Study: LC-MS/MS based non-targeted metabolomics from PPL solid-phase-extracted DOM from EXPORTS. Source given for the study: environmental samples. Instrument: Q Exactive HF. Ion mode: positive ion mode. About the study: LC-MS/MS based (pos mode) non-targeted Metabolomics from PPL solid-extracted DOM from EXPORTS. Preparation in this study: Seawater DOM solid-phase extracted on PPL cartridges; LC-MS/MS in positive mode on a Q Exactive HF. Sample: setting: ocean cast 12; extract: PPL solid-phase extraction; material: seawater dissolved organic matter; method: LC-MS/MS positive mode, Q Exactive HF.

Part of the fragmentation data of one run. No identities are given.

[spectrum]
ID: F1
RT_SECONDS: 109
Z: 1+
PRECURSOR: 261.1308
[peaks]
55.018 <4>
68.932 <3>
105.071 <4>
129.070 <4>
131.086 <7>
133.064 <3>
143.086 <5>
150.091 <4>
159.081 <8>
159.117 <3>
161.096 <5>
173.059 <5>
173.096 <6>
187.076 <9>
187.111 <6>
201.091 <5>
215.071 <9>
215.107 <11>
217.098 <3>
243.074 <5>
243.112 <7>
261.128 <100>

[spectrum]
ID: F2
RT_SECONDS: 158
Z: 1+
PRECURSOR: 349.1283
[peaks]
74.097 <87>
143.085 <51>
145.101 <36>
157.101 <51>
159.080 <42>
173.096 <41>
185.096 <64>
197.096 <42>
201.091 <42>
213.091 <47>
215.107 <39>
229.086 <48>
239.106 <39>
241.087 <38>
243.102 <45>
257.118 <38>
285.075 <41>
285.114 <64>
289.116 <39>
303.127 <55>
331.083 <38>
331.126 <100>

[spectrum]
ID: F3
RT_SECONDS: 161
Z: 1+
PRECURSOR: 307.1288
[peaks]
119.086 <17>
131.086 <15>
143.086 <16>
145.101 <24>
147.081 <15>
157.101 <15>
159.081 <21>
161.096 <17>
171.081 <16>
173.096 <26>
175.076 <15>
187.076 <20>
189.091 <16>
201.090 <30>
215.070 <19>
215.105 <29>
243.102 <29>
261.078 <14>
261.117 <32>
289.116 <41>
289.154 <26>
307.127 <100>

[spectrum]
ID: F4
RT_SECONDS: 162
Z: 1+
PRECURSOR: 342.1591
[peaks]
74.097 <28>
189.091 <2>
210.991 <5>
218.259 <4>
227.023 <25>
229.002 <100>
230.980 <3>
247.012 <19>
250.129 <23>
252.017 <2>
278.103 <3>
296.079 <2>
296.115 <3>
306.099 <2>
324.106 <3>
324.146 <11>
342.159 <96>

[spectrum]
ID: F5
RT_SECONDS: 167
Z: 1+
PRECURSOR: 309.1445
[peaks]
119.086 <22>
131.086 <24>
140.107 <32>
145.101 <28>
147.081 <23>
159.081 <29>
161.096 <25>
173.096 <28>
175.076 <30>
175.112 <20>
189.091 <43>
201.091 <22>
203.070 <30>
217.085 <41>
245.081 <30>
263.096 <21>
263.134 <22>
277.118 <22>
291.091 <23>
291.132 <48>
292.118 <31>
309.143 <100>

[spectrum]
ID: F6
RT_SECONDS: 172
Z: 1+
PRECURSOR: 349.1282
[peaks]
74.097 <67>
143.086 <46>
157.101 <69>
159.081 <55>
185.096 <55>
187.075 <57>
187.112 <45>
197.096 <58>
199.111 <43>
201.091 <58>
211.112 <46>
215.106 <81>
225.091 <45>
229.087 <57>
229.123 <52>
239.106 <57>
243.103 <52>
257.118 <64>
285.115 <87>
303.127 <74>
331.125 <100>
331.164 <52>

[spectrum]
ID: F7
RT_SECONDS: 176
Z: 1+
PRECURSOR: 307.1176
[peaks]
124.076 <77>
138.092 <59>
145.101 <49>
157.101 <64>
159.080 <81>
161.096 <55>
173.097 <81>
187.076 <66>
187.112 <53>
189.091 <46>
190.123 <63>
197.096 <50>
201.091 <100>
215.106 <76>
217.931 <57>
231.149 <65>
243.102 <77>
247.100 <45>
261.117 <88>
289.115 <90>
289.148 <86>
290.103 <46>

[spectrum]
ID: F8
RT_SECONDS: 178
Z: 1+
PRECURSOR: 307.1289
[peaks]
124.076 <28>
140.071 <42>
145.101 <33>
147.081 <19>
157.102 <20>
159.082 <24>
161.097 <22>
170.082 <27>
173.096 <31>
187.075 <20>
187.112 <19>
189.091 <24>
201.090 <30>
215.071 <19>
215.106 <38>
231.149 <21>
243.103 <24>
247.099 <20>
261.119 <40>
289.115 <38>
290.102 <19>
307.127 <100>

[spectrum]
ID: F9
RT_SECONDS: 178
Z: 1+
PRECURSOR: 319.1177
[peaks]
131.086 <56>
143.086 <60>
145.101 <59>
157.101 <75>
159.080 <70>
169.101 <61>
171.081 <49>
173.096 <75>
185.096 <90>
187.112 <50>
199.076 <65>
199.112 <56>
201.091 <66>
203.107 <48>
213.091 <84>
227.106 <100>
229.122 <49>
245.117 <49>
255.102 <69>
273.115 <93>
301.114 <80>
301.155 <47>

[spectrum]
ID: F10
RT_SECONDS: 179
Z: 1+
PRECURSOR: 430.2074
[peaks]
57.071 <9>
74.097 <100>
103.039 <3>
150.057 <2>
158.138 <2>
175.075 <3>
203.155 <3>
233.024 <3>
255.133 <3>
331.120 <4>
361.165 <3>
367.133 <3>
377.124 <3>

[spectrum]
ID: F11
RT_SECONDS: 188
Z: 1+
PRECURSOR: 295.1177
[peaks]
109.065 <57>
119.086 <63>
124.076 <62>
133.101 <44>
145.101 <54>
147.081 <73>
161.096 <86>
163.075 <47>
175.075 <61>
177.091 <47>
189.091 <100>
190.086 <49>
203.107 <81>
204.102 <47>
208.097 <66>
219.042 <48>
231.100 <88>
249.114 <50>
250.107 <57>
277.114 <56>
277.153 <43>
278.103 <43>

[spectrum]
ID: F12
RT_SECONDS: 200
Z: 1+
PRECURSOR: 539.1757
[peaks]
66.992 <4>
74.097 <20>
355.114 <4>
419.226 <30>
539.175 <100>

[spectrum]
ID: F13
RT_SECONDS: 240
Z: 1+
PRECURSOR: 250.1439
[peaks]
110.060 <5>
119.086 <2>
122.060 <3>
133.102 <2>
135.045 <3>
138.055 <100>
161.096 <2>
176.107 <4>
188.107 <6>
190.086 <3>
204.103 <7>
204.139 <4>
206.118 <33>
217.984 <9>
218.082 <3>
222.113 <2>
232.097 <3>
232.134 <6>
232.168 <2>
250.143 <57>

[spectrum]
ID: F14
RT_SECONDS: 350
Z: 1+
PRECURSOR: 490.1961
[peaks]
57.071 <10>
73.047 <26>
74.097 <100>
91.058 <33>
175.194 <3>
208.935 <3>
285.009 <8>
292.343 <3>
324.985 <7>
342.997 <13>
359.028 <23>
370.207 <3>
398.165 <4>
490.196 <46>

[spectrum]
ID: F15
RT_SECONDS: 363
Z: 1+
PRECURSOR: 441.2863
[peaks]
57.071 <4>
58.066 <12>
74.097 <43>
181.065 <100>
238.123 <34>
266.118 <83>
351.171 <8>

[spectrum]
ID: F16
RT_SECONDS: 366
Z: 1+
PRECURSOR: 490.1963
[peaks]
57.071 <7>
73.047 <27>
74.097 <100>
91.058 <36>
215.071 <4>
217.948 <15>
250.129 <16>
285.010 <10>
303.318 <3>
309.230 <3>
324.987 <6>
342.998 <12>
359.029 <19>
398.162 <5>
450.203 <3>
472.184 <11>
490.196 <52>

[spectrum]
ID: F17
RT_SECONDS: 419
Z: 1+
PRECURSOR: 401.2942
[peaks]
57.071 <5>
69.034 <4>
74.097 <100>
79.055 <3>
95.050 <4>
105.070 <4>
119.087 <4>
133.102 <5>
135.081 <4>
145.102 <4>
147.186 <4>
149.818 <4>
157.101 <4>
169.100 <4>
171.117 <3>
173.096 <5>
183.162 <14>
185.132 <4>
218.956 <4>
218.978 <15>
383.185 <4>

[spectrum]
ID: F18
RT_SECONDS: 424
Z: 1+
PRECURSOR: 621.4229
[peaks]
74.097 <100>
147.185 <5>
183.163 <40>
185.160 <8>
190.999 <4>
303.337 <5>

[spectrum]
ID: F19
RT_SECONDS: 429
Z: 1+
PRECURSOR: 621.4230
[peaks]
69.053 <4>
74.097 <100>
118.965 <4>
146.878 <5>
147.185 <9>
183.162 <49>
185.159 <10>
217.958 <14>
253.173 <4>
303.340 <7>
613.528 <5>

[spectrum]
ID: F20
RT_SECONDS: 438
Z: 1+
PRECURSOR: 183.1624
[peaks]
56.943 <3>
57.071 <7>
67.055 <2>
72.938 <6>
74.097 <100>
81.070 <3>
90.949 <2>
95.086 <4>
98.984 <3>
113.964 <16>
123.080 <4>
131.974 <9>
155.049 <4>
155.085 <5>
155.975 <4>
159.946 <6>
159.969 <5>
168.093 <7>
177.957 <2>

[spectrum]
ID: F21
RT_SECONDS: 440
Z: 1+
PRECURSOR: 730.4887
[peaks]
74.097 <100>
147.186 <9>
183.162 <54>
185.159 <8>
218.148 <8>
218.173 <11>
297.805 <4>

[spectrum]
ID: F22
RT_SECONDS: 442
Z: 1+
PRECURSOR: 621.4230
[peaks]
57.070 <3>
71.001 <3>
74.097 <100>
83.115 <3>
97.965 <3>
140.945 <3>
147.186 <8>
183.162 <48>
185.160 <9>
303.324 <4>
483.512 <3>

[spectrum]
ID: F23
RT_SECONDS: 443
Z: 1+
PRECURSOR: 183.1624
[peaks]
56.943 <4>
57.071 <9>
67.055 <2>
72.938 <4>
74.097 <100>
81.070 <2>
95.086 <3>
113.964 <20>
123.080 <4>
131.974 <7>
141.960 <3>
155.086 <5>
155.975 <3>
159.945 <6>
159.970 <4>
165.091 <3>
168.093 <4>

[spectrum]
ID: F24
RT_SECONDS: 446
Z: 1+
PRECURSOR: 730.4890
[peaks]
57.071 <5>
58.088 <4>
74.097 <100>
79.896 <6>
147.186 <13>
180.208 <5>
183.163 <84>
185.160 <15>
208.019 <5>
228.219 <5>

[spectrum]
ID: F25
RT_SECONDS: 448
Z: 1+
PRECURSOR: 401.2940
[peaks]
57.070 <3>
74.097 <100>
107.086 <3>
119.086 <4>
121.101 <4>
123.080 <5>
133.101 <5>
145.101 <5>
157.101 <6>
173.096 <5>
183.117 <5>
183.162 <11>
185.097 <3>
187.111 <4>
199.113 <4>
215.107 <4>
267.137 <4>
303.320 <6>

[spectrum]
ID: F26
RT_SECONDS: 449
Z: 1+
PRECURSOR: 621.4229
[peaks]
56.924 <3>
63.065 <3>
74.097 <100>
147.186 <7>
183.162 <40>
185.160 <11>
197.098 <3>
217.844 <6>
217.870 <12>
303.335 <5>
526.819 <4>
576.784 <3>
618.009 <4>

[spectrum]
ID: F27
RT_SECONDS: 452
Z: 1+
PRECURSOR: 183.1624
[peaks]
57.071 <9>
72.938 <6>
74.097 <100>
90.948 <4>
95.086 <5>
102.949 <2>
109.101 <2>
113.964 <18>
131.974 <6>
137.096 <3>
155.086 <4>
155.975 <4>
159.945 <5>
159.969 <3>
168.093 <4>

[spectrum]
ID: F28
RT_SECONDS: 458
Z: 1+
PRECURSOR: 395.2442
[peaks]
59.050 <3>
74.097 <3>
181.065 <100>
238.122 <17>
266.118 <17>

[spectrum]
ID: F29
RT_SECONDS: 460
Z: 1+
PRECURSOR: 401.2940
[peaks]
57.071 <4>
74.097 <100>
83.086 <4>
95.086 <4>
107.086 <5>
121.101 <5>
133.101 <4>
159.080 <4>
171.119 <4>
177.128 <4>
183.117 <4>
183.162 <10>
197.134 <4>
209.134 <4>
218.825 <3>
223.111 <4>
239.144 <3>
240.233 <4>
303.331 <6>
309.150 <4>
309.188 <4>

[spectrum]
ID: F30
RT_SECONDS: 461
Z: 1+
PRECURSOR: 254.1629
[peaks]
63.008 <6>
69.071 <6>
90.032 <18>
118.063 <6>
135.852 <5>
186.113 <19>
219.024 <11>
254.163 <100>
